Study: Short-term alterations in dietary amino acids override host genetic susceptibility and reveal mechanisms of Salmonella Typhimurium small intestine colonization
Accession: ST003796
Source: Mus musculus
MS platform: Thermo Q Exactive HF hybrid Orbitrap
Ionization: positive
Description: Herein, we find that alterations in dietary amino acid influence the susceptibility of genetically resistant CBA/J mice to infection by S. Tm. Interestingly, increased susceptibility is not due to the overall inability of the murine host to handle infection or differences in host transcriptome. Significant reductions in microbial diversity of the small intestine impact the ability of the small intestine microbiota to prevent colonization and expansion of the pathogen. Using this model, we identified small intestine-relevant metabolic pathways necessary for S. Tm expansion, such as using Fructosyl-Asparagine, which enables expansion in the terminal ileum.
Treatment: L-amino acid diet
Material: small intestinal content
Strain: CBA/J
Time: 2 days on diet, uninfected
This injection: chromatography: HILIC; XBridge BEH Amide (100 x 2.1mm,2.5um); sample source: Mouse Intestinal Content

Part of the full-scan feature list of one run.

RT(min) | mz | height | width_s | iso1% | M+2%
8.84 | 275.1906 | 1.6e6 | 5 | - | -
8.84 | 575.8381 | 1.5e6 | 5 | 84 | -
8.84 | 571.3451 | 7.3e5 | 6 | 33 | -
8.85 | 134.0448 | 2.3e6 | 13 | - | -
8.86 | 347.2288 | 2.8e6 | 5 | 15 | -
8.86 | 205.0820 | 2.2e6 | 5 | 8 | -
8.86 | 331.2338 | 1.9e6 | 4 | 16 | -
8.86 | 308.0641 | 6.4e5 | 8 | - | -
8.86 | 657.2914 | 5.5e5 | 4 | 54 | -
8.87 | 895.9490 | 1.2e6 | 4 | 85 | -
8.87 | 360.1498 | 1.3e6 | 5 | - | -
8.88 | 343.2339 | 5.8e5 | 9 | - | -
8.88 | 527.7529 | 7.8e5 | 5 | 16 | -
8.88 | 436.2037 | 6.0e5 | 5 | - | -
8.88 | 328.1059 | 1.5e6 | 19 | - | -
8.88 | 650.8405 | 1.3e6 | 4 | - | -
8.88 | 442.1919 | 1.1e6 | 13 | - | -
8.88 | 414.2709 | 9.2e5 | 8 | 24 | -
8.90 | 249.1081 | 1.9e6 | 4 | 11 | -
8.90 | 651.3421 | 7.8e5 | 4 | 15 | -
8.90 | 556.2362 | 3.5e6 | 5 | 25 | 5
8.90 | 812.4543 | 8.7e5 | 5 | 128 | -
8.90 | 292.1134 | 6.4e5 | 8 | - | -
8.90 | 751.9013 | 5.6e5 | 6 | 106 | -
8.90 | 480.2564 | 5.4e5 | 8 | - | -
8.91 | 347.1560 | 2.1e6 | 5 | 15 | -
8.91 | 415.1934 | 1.2e6 | 5 | 21 | -
8.91 | 490.2872 | 8.8e5 | 5 | 24 | -
8.91 | 279.1977 | 6.1e5 | 6 | 37 | -
8.91 | 275.1349 | 1.4e6 | 5 | 13 | -
8.92 | 473.3080 | 5.4e5 | 6 | - | -
8.92 | 389.2394 | 2.2e6 | 5 | 18 | -
8.92 | 264.1189 | 5.4e5 | 5 | - | -
8.93 | 263.0874 | 6.7e5 | 4 | - | -
8.93 | 379.2008 | 5.5e5 | 5 | 24 | -
8.93 | 389.2507 | 5.4e5 | 5 | - | -
8.93 | 513.7769 | 1.0e6 | 6 | 58 | -
8.93 | 383.2036 | 8.8e5 | 6 | 21 | -
8.93 | 557.1504 | 5.7e5 | 5 | - | -
8.93 | 556.8066 | 5.6e5 | 5 | - | -
8.94 | 349.1903 | 1.6e6 | 5 | - | -
8.94 | 472.2878 | 1.6e6 | 10 | - | -
8.94 | 457.2404 | 1.5e6 | 5 | 24 | -
8.94 | 662.3795 | 8.0e5 | 7 | 67 | -
8.94 | 400.7404 | 7.9e5 | 6 | 36 | -
8.94 | 827.4619 | 7.7e5 | 5 | - | -
8.94 | 414.2346 | 5.6e5 | 6 | - | -
8.94 | 567.2884 | 6.8e5 | 5 | 22 | -
8.94 | 306.1295 | 6.1e5 | 7 | - | -
8.95 | 416.2615 | 7.0e5 | 9 | - | -
8.96 | 729.4253 | 6.1e5 | 6 | - | -
8.96 | 664.3138 | 1.3e6 | 5 | - | -
8.96 | 665.3363 | 5.4e5 | 6 | 34 | -
8.98 | 375.2350 | 1.9e6 | 9 | 21 | -
8.98 | 266.1606 | 8.6e5 | 4 | 29 | -
8.98 | 518.2824 | 8.0e5 | 5 | 23 | -
8.98 | 334.1244 | 6.8e5 | 5 | - | -
8.98 | 632.3618 | 5.6e5 | 5 | 54 | -
8.98 | 417.2709 | 9.2e5 | 5 | 25 | -
8.98 | 185.0768 | 5.9e5 | 17 | - | -
8.98 | 566.7671 | 5.7e5 | 5 | 53 | -
8.99 | 531.2890 | 2.0e6 | 5 | 20 | -
8.99 | 816.4575 | 1.0e6 | 5 | - | -
8.99 | 540.2671 | 8.8e5 | 4 | 58 | -
8.99 | 417.2456 | 7.7e5 | 5 | 32 | -
8.99 | 487.3239 | 6.7e5 | 5 | 25 | -
8.99 | 247.1402 | 8.7e5 | 8 | - | -
8.99 | 191.0664 | 5.7e5 | 5 | - | -
9.00 | 519.3139 | 1.5e6 | 5 | 26 | -
9.00 | 331.2088 | 1.2e6 | 5 | 15 | -
9.00 | 445.2769 | 1.2e6 | 6 | - | -
9.00 | 778.3727 | 1.2e6 | 5 | 45 | 13
9.00 | 706.3552 | 1.2e6 | 5 | 32 | -
9.00 | 460.2767 | 5.3e5 | 6 | - | -
9.01 | 691.8807 | 7.8e5 | 4 | 46 | -
9.01 | 474.2930 | 5.5e5 | 4 | - | -
9.01 | 389.6901 | 2.7e6 | 6 | 38 | -
9.01 | 342.1395 | 1.0e6 | 5 | - | -
9.02 | 691.3791 | 8.0e5 | 4 | - | -
9.02 | 549.2742 | 7.2e5 | 5 | - | -
9.02 | 468.5253 | 6.4e5 | 6 | - | -
9.02 | 468.7761 | 7.5e5 | 6 | 39 | -
9.03 | 601.3669 | 2.1e6 | 5 | - | -
9.03 | 976.4481 | 1.6e6 | 5 | - | -
9.03 | 290.2074 | 8.1e5 | 5 | - | -
9.03 | 574.8121 | 7.9e5 | 5 | 31 | -
9.03 | 445.2852 | 7.8e5 | 9 | - | -
9.03 | 591.2729 | 7.4e5 | 4 | 22 | -
9.03 | 361.2081 | 2.0e6 | 6 | 15 | -
9.03 | 410.7248 | 1.7e6 | 5 | 39 | -
9.03 | 598.3294 | 1.2e6 | 5 | 80 | -
9.04 | 475.2876 | 7.8e5 | 5 | - | -
9.04 | 473.2831 | 5.6e5 | 6 | - | -
9.04 | 403.2300 | 5.4e5 | 9 | - | -
9.04 | 444.2817 | 3.7e6 | 9 | - | -
9.04 | 453.2092 | 2.7e6 | 6 | 41 | -
9.04 | 522.2030 | 1.0e6 | 6 | 23 | -
9.04 | 202.0711 | 1.0e6 | 20 | - | -
9.04 | 910.7361 | 9.3e5 | 3 | - | -
9.04 | 602.3707 | 6.3e5 | 5 | - | -
9.05 | 253.1295 | 2.2e6 | 11 | - | -
9.05 | 489.3031 | 8.5e5 | 6 | - | -
9.05 | 977.4512 | 7.6e5 | 5 | - | -
9.05 | 424.6984 | 6.9e5 | 5 | 47 | -
9.05 | 905.4110 | 6.7e5 | 5 | - | -
9.05 | 916.9996 | 6.0e5 | 2 | - | -
9.05 | 575.3139 | 5.4e5 | 5 | - | -
9.05 | 423.7319 | 9.2e5 | 5 | 43 | -
9.05 | 290.0845 | 6.8e5 | 16 | - | -
9.05 | 632.8486 | 5.4e5 | 4 | - | -
9.06 | 361.2444 | 1.4e6 | 4 | 20 | -
9.06 | 388.2301 | 1.1e6 | 7 | 14 | -
9.06 | 459.2925 | 9.5e5 | 6 | - | -
9.06 | 242.6421 | 8.1e5 | 6 | 26 | -
9.06 | 356.1928 | 5.5e5 | 4 | - | -
9.06 | 315.1845 | 5.5e5 | 4 | - | -
9.07 | 332.0951 | 1.1e6 | 15 | 20 | -
9.07 | 341.2183 | 8.5e5 | 9 | - | -
9.07 | 910.4853 | 7.4e5 | 4 | - | -
9.07 | 193.0821 | 7.8e5 | 5 | - | -
9.07 | 234.1085 | 6.3e5 | 4 | - | -
9.07 | 403.2553 | 5.5e5 | 5 | 20 | -
9.08 | 232.0816 | 9.8e5 | 19 | 12 | -
9.08 | 312.1176 | 7.8e5 | 11 | - | -
9.08 | 440.1762 | 7.5e5 | 13 | 21 | -
9.08 | 190.0823 | 7.2e5 | 5 | - | -
9.08 | 262.1034 | 5.7e5 | 4 | - | -
9.08 | 345.2246 | 1.6e6 | 4 | - | -
9.08 | 365.1853 | 1.2e6 | 4 | 21 | -
9.08 | 452.2503 | 6.0e5 | 4 | 33 | -
9.09 | 508.2864 | 1.5e6 | 5 | 38 | -
9.09 | 721.3553 | 7.6e5 | 4 | - | -
9.09 | 720.1526 | 3.4e6 | 4 | 50 | -
9.10 | 326.1821 | 6.8e5 | 3 | 17 | -
9.10 | 720.9545 | 2.9e6 | 5 | - | -
9.10 | 626.2891 | 2.1e6 | 4 | 29 | -
9.10 | 313.6481 | 9.2e5 | 4 | 30 | -
9.10 | 333.1403 | 7.7e5 | 4 | - | -
9.10 | 498.2305 | 5.6e5 | 4 | 23 | -
9.11 | 507.7847 | 2.7e6 | 4 | - | -
9.11 | 261.1193 | 2.3e6 | 4 | 12 | -
9.11 | 389.2393 | 1.9e6 | 4 | - | -
9.11 | 593.3040 | 9.6e5 | 5 | 33 | -
9.11 | 503.2825 | 9.5e5 | 4 | 19 | -
9.11 | 293.1059 | 8.6e5 | 16 | 14 | -
9.11 | 591.3348 | 7.5e5 | 4 | 37 | -
9.11 | 361.2192 | 1.2e6 | 3 | 14 | -
9.11 | 471.2926 | 9.1e5 | 6 | 27 | -
9.11 | 290.1041 | 7.3e5 | 5 | - | -
9.12 | 374.2396 | 3.2e6 | 3 | 19 | -
9.12 | 220.0928 | 1.7e6 | 4 | - | -
9.12 | 672.8850 | 1.5e6 | 4 | 75 | -
9.12 | 542.3296 | 1.1e6 | 3 | 29 | -
9.12 | 402.2459 | 7.5e5 | 5 | - | -
9.12 | 577.8606 | 7.1e5 | 4 | 65 | -
9.12 | 695.3189 | 6.6e5 | 4 | 45 | -
9.12 | 431.2613 | 5.3e5 | 8 | - | -
9.13 | 512.7803 | 6.1e5 | 4 | 60 | -
9.13 | 170.0924 | 5.4e5 | 3 | - | -
9.13 | 901.4802 | 7.7e5 | 4 | 140 | -
9.13 | 404.2503 | 7.2e5 | 8 | 22 | -
9.13 | 562.3192 | 5.5e5 | 5 | - | -
9.14 | 176.1160 | 2.1e6 | 1 | - | -
9.14 | 902.1486 | 8.9e5 | 4 | - | -
9.14 | 809.8114 | 5.3e5 | 5 | 84 | -
9.15 | 902.4830 | 6.1e5 | 5 | - | -
9.15 | 95.0606 | 5.9e5 | 5 | - | -
9.15 | 93.0450 | 5.4e5 | 4 | - | -
9.15 | 70.0650 | 5.4e5 | 1 | - | -
9.16 | 130.0975 | 2.9e6 | 1 | - | -
9.16 | 157.0739 | 1.2e6 | 6 | - | -
9.16 | 158.0924 | 2.7e6 | 1 | - | -
9.16 | 83.0608 | 6.1e5 | 6 | - | -
9.16 | 157.1084 | 5.3e5 | 1 | - | -
9.17 | 914.4446 | 6.7e5 | 3 | 69 | -
9.18 | 158.0924 | 3.2e6 | 1 | - | -
9.18 | 111.0552 | 1.2e6 | 6 | - | -
9.18 | 847.4121 | 6.9e5 | 7 | 160 | -
9.18 | 70.0651 | 1.3e6 | 2 | - | -
9.18 | 303.2025 | 1.0e6 | 6 | - | -
9.19 | 157.1084 | 5.9e5 | 1 | - | -
9.19 | 697.4536 | 2.4e6 | 4 | 28 | -
9.19 | 721.1545 | 5.5e5 | 2 | - | -
9.20 | 263.0873 | 2.7e6 | 6 | - | -
9.20 | 70.0651 | 1.5e6 | 4 | - | -
9.20 | 358.1847 | 1.0e6 | 10 | - | -
9.20 | 871.5651 | 9.7e5 | 4 | 29 | -
9.20 | 731.7570 | 5.4e5 | 4 | - | -
9.20 | 175.7099 | 5.3e5 | 6 | - | -
9.20 | 516.8009 | 4.0e6 | 6 | 56 | -
9.20 | 116.0705 | 3.6e6 | 6 | - | -
9.20 | 175.7073 | 1.1e6 | 7 | - | -
9.20 | 174.5335 | 1.1e6 | 7 | - | -
9.20 | 174.5310 | 6.6e5 | 6 | - | -
9.20 | 434.1867 | 6.2e5 | 5 | - | -
9.20 | 350.2274 | 1.2e6 | 4 | - | -
9.21 | 157.1084 | 7.3e5 | 2 | - | -
9.21 | 114.1025 | 6.5e5 | 4 | - | -
9.21 | 158.0925 | 3.9e6 | 3 | 6 | -
9.22 | 465.2637 | 5.5e5 | 5 | - | -
